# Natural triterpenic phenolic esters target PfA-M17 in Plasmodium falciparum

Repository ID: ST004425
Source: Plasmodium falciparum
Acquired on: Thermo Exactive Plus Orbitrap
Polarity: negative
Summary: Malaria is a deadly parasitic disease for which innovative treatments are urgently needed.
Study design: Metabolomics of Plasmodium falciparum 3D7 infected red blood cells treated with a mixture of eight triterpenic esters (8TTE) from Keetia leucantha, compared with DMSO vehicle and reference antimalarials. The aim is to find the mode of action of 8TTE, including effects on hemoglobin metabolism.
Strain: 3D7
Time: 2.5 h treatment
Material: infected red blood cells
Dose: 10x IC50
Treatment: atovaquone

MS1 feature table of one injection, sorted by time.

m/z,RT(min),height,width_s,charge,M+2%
228.063,2.53,6.5e5,3,-,-
261.181,2.54,1.1e6,2,-,-
141.016,2.56,5.4e6,6,-,-
96.969,2.56,8.5e5,4,-,-
237.091,2.57,2.0e6,21,-,-
226.074,2.57,1.2e6,8,1,4
228.064,2.57,6.5e5,12,-,-
299.137,2.58,5.6e5,7,1,6
261.181,2.59,2.8e6,5,1,1
174.956,2.59,1.4e6,3,-,-
260.088,2.59,9.4e5,5,1,-
233.077,2.61,1.1e6,7,1,2
87.045,2.62,4.9e6,5,-,-
174.956,2.62,1.2e6,19,-,-
190.054,2.62,9.4e5,8,1,-
342.127,2.62,6.1e5,7,1,-
217.082,2.62,5.2e5,6,-,-
231.134,2.63,5.5e5,3,1,-
131.090,2.65,5.2e6,4,-,-
130.085,2.65,1.3e6,3,-,-
87.045,2.66,5.0e6,6,-,-
246.072,2.67,1.2e6,8,1,-
156.990,2.68,8.8e5,6,-,-
96.969,2.68,7.6e5,4,-,-
203.067,2.70,2.7e6,12,1,2
217.002,2.70,1.0e6,9,-,-
223.019,2.70,7.2e5,9,-,-
212.090,2.75,5.2e6,11,-,-
219.061,2.75,2.6e6,9,1,2
281.136,2.75,6.6e5,5,1,-
228.063,2.77,5.7e5,7,-,-
283.163,2.78,5.3e6,6,1,1
116.928,2.78,3.1e6,5,-,-
119.035,2.78,5.3e5,4,-,-
87.045,2.79,5.1e6,4,-,-
226.074,2.79,1.4e6,9,1,-
261.181,2.80,4.5e6,6,1,1
96.969,2.80,9.3e5,3,-,-
333.142,2.82,2.4e6,6,1,2
130.046,2.82,5.9e5,3,1,-
146.045,2.83,2.3e6,2,-,-
311.160,2.84,4.0e6,6,1,-
201.124,2.84,2.5e6,6,1,-
119.035,2.84,5.2e5,3,-,-
383.121,2.85,3.6e6,5,1,2
399.095,2.85,5.4e5,5,1,8
361.139,2.86,4.1e6,5,1,2
147.049,2.86,9.1e5,2,-,-
221.059,2.86,6.6e5,6,1,-
276.053,2.86,6.5e5,6,1,5
116.928,2.87,3.4e6,4,-,-
262.069,2.87,1.1e6,5,1,-
87.045,2.89,5.1e6,6,-,-
128.035,2.89,3.7e6,2,-,-
349.101,2.90,1.5e6,4,1,-
299.121,2.90,7.3e5,5,1,-
148.049,2.92,1.4e6,4,-,-
87.045,2.93,4.5e6,2,-,-
116.928,2.93,2.8e6,3,-,-
228.048,2.93,1.2e6,6,1,-
337.062,2.93,7.0e5,7,1,-
168.027,2.94,6.1e5,6,1,-
146.033,2.95,5.8e5,3,-,-
331.054,2.95,7.2e5,14,1,9
87.045,2.96,4.8e6,3,-,-
146.032,2.96,1.1e6,3,-,-
146.040,2.97,9.1e5,9,-,-
146.057,2.97,6.3e5,3,-,-
119.035,2.97,5.6e5,9,-,-
244.022,3.01,1.2e6,19,-,-
245.970,3.01,1.2e6,24,-,-
244.101,3.01,8.0e5,9,1,-
141.017,3.01,7.8e5,4,-,-
116.928,3.02,2.4e6,6,-,-
102.056,3.03,3.6e6,3,-,-
146.093,3.03,1.5e6,3,-,-
102.056,3.05,2.9e6,3,-,-
130.087,3.06,1.7e6,2,-,-
87.045,3.07,5.4e6,2,-,-
116.928,3.07,1.9e6,7,-,-
183.970,3.07,5.4e5,23,-,-
147.042,3.10,1.6e6,17,-,-
147.051,3.10,5.8e5,11,-,-
102.056,3.13,5.0e6,7,1,-
145.794,3.13,9.7e5,14,-,-
229.077,3.13,5.3e5,7,-,-
229.087,3.14,5.2e5,13,-,-
87.045,3.16,5.6e6,3,-,-
229.076,3.16,5.2e5,3,-,-
102.056,3.17,3.6e6,2,-,-
135.031,3.17,1.2e6,5,-,-
102.056,3.20,3.0e6,3,-,-
398.117,3.21,1.3e6,13,1,-
141.017,3.22,9.1e5,3,1,-
87.045,3.24,4.6e6,3,-,-
145.997,3.24,7.9e5,3,-,-
116.928,3.25,2.1e6,11,-,-
87.045,3.26,4.8e6,3,-,-
141.017,3.26,1.4e6,2,1,-
146.058,3.26,6.1e5,2,-,-
146.048,3.27,3.2e6,8,1,-
96.969,3.29,5.2e5,4,-,-
87.045,3.32,4.0e6,2,-,-
130.087,3.32,1.1e6,16,-,-
102.056,3.33,1.1e6,9,-,-
87.045,3.35,4.3e6,6,-,-
148.049,3.36,9.3e5,5,-,-
373.208,3.37,2.0e6,8,1,2
130.087,3.39,1.1e6,8,-,-
228.048,3.40,2.1e6,20,1,1
168.027,3.40,9.6e5,19,-,-
96.969,3.40,6.7e5,6,-,-
289.114,3.40,5.6e5,12,-,-
148.049,3.42,5.8e5,6,-,-
160.935,3.43,6.1e5,38,-,-
174.956,3.44,8.0e5,10,-,-
96.969,3.45,8.0e5,3,-,-
87.045,3.46,4.5e6,2,-,-
141.016,3.46,4.2e6,5,-,-
116.928,3.47,1.8e6,7,-,-
87.045,3.51,4.5e6,4,-,-
130.087,3.51,9.5e5,9,-,-
141.017,3.52,4.5e6,3,-,-
156.990,3.54,5.4e5,22,1,-
141.016,3.56,4.8e6,5,-,-
217.002,3.56,1.7e6,21,1,1
96.969,3.56,8.2e5,9,-,-
174.956,3.56,7.8e5,11,-,-
87.045,3.57,4.8e6,5,-,-
223.019,3.57,5.7e5,15,1,-
132.030,3.58,3.4e6,4,-,-
130.087,3.59,7.2e5,2,-,-
155.001,3.59,7.0e5,24,-,-
87.045,3.60,5.1e6,6,1,-
137.040,3.60,5.2e5,2,-,-
237.087,3.62,1.8e6,6,1,-
88.040,3.63,6.6e5,3,-,-
115.003,3.66,7.7e5,4,-,-
87.045,3.67,4.4e6,4,-,-
250.092,3.68,7.4e5,14,1,-
137.040,3.70,3.0e6,4,-,-
214.033,3.73,1.8e6,33,1,1
292.059,3.73,5.4e5,6,-,-
119.035,3.73,5.4e5,20,-,-
87.045,3.74,4.4e6,3,-,-
174.956,3.75,7.0e5,4,-,-
87.045,3.76,4.8e6,10,-,-
116.928,3.80,1.4e6,2,-,-
114.019,3.80,5.9e5,3,-,-
88.040,3.81,3.3e6,12,-,-
87.045,3.84,4.4e6,4,1,-
87.045,3.85,4.7e6,3,1,-
115.003,3.85,2.1e6,6,-,-
292.059,3.86,7.9e5,6,1,-
174.956,3.86,7.3e5,5,-,-
87.045,3.87,4.4e6,5,1,-
115.003,3.87,2.2e6,3,-,-
141.016,3.87,2.1e6,6,-,-
114.019,3.88,8.0e5,5,1,-
115.003,3.89,2.4e6,2,1,-
292.059,3.89,8.9e5,9,-,-
287.049,3.90,4.8e6,20,1,2
88.040,3.90,3.6e6,2,1,-
146.045,3.90,2.1e6,6,-,-
265.067,3.90,1.3e6,14,1,3
115.003,3.91,2.3e6,3,1,1
88.040,3.92,3.5e6,3,-,-
114.019,3.92,7.8e5,3,-,-
141.016,3.94,1.7e6,2,-,-
187.108,3.94,1.2e6,3,-,-
115.003,3.95,2.4e6,4,-,-
116.928,3.96,1.3e6,6,-,-
87.045,3.98,4.2e6,6,1,-
88.040,3.98,3.1e6,8,-,-
134.034,3.98,7.0e5,2,-,-
96.969,3.98,5.2e5,2,-,-
146.045,4.00,1.9e6,5,-,-
322.088,4.00,9.1e5,16,1,2
171.040,4.01,4.3e6,8,1,-
96.969,4.02,5.9e5,12,-,-
87.045,4.03,4.3e6,5,-,-
141.016,4.03,2.6e6,5,-,-
171.040,4.08,5.4e6,10,1,1
189.051,4.08,4.1e6,15,1,1
96.969,4.08,6.4e5,2,-,-
87.045,4.09,4.5e6,4,-,-
211.033,4.11,6.3e5,10,1,-
160.935,4.12,5.3e5,40,-,-
146.045,4.13,2.0e6,7,-,-
116.928,4.13,1.4e6,11,-,-
96.969,4.14,7.2e5,4,-,-
87.045,4.16,4.6e6,5,-,-
141.016,4.19,4.4e6,5,-,-
174.956,4.20,6.9e5,12,-,-
87.045,4.21,4.6e6,2,-,-
228.062,4.25,1.0e6,21,1,-
341.145,4.26,1.5e6,7,1,1
87.045,4.28,5.1e6,7,-,-
246.072,4.29,3.2e6,20,-,-
201.025,4.29,5.6e5,14,-,-
